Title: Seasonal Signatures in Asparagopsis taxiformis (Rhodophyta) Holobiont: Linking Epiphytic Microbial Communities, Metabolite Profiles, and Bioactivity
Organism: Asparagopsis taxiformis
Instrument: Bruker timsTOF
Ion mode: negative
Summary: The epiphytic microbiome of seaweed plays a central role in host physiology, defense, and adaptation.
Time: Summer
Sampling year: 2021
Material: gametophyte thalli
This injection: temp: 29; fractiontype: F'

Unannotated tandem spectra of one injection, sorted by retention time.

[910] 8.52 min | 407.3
TOP (60-100%): [389.3]
HIGH (25-60%): [390.3 407.3]
MID (5-25%): [220.2]

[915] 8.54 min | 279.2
TOP (60-100%): [279.2]

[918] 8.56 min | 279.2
TOP (60-100%): [279.2]
LOW (0-5%): [261.2]

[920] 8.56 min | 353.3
TOP (60-100%): [353.3]
MID (5-25%): [335.3]

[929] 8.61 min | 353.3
TOP (60-100%): [353.3]
MID (5-25%): [353.2]

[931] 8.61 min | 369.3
TOP (60-100%): [293.2]
HIGH (25-60%): [369.3]

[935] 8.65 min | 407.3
TOP (60-100%): [389.3 407.3]
HIGH (25-60%): [390.3]
MID (5-25%): [387.3]

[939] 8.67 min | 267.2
TOP (60-100%): [267.2]

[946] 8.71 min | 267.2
TOP (60-100%): [267.2]

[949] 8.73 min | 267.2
TOP (60-100%): [267.2]

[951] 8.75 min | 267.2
TOP (60-100%): [267.2]
MID (5-25%): [267.2]

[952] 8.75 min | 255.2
TOP (60-100%): [254.2 255.2]
MID (5-25%): [255.2]

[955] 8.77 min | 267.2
TOP (60-100%): [267.2]
MID (5-25%): [206.2]

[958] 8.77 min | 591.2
TOP (60-100%): [122.0 126.9 227.2]

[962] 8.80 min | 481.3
TOP (60-100%): [409.3]
MID (5-25%): [408.3 410.3 411.3]

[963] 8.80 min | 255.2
TOP (60-100%): [255.2]
MID (5-25%): [254.2]

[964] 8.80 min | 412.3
TOP (60-100%): [410.3]

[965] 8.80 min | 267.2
TOP (60-100%): [267.2]

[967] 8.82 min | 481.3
TOP (60-100%): [409.3]
HIGH (25-60%): [410.3]
MID (5-25%): [126.9 383.3 408.3 410.3 481.3]

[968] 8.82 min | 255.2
TOP (60-100%): [255.2]
MID (5-25%): [154.9]

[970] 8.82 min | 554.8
TOP (60-100%): [473.3]

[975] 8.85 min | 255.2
TOP (60-100%): [255.2]
MID (5-25%): [254.2]

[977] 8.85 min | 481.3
TOP (60-100%): [409.3]
MID (5-25%): [410.3]

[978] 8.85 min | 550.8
TOP (60-100%): [126.9]

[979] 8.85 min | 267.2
TOP (60-100%): [267.2]
MID (5-25%): [206.2]

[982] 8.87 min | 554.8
TOP (60-100%): [126.9]
HIGH (25-60%): [116.9 169.1]

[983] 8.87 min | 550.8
TOP (60-100%): [126.9]
HIGH (25-60%): [117.9 533.4]

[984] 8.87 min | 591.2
TOP (60-100%): [126.9]

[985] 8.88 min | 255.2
TOP (60-100%): [255.2]
MID (5-25%): [254.2]

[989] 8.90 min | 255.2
TOP (60-100%): [255.2]
LOW (0-5%): [120.3]
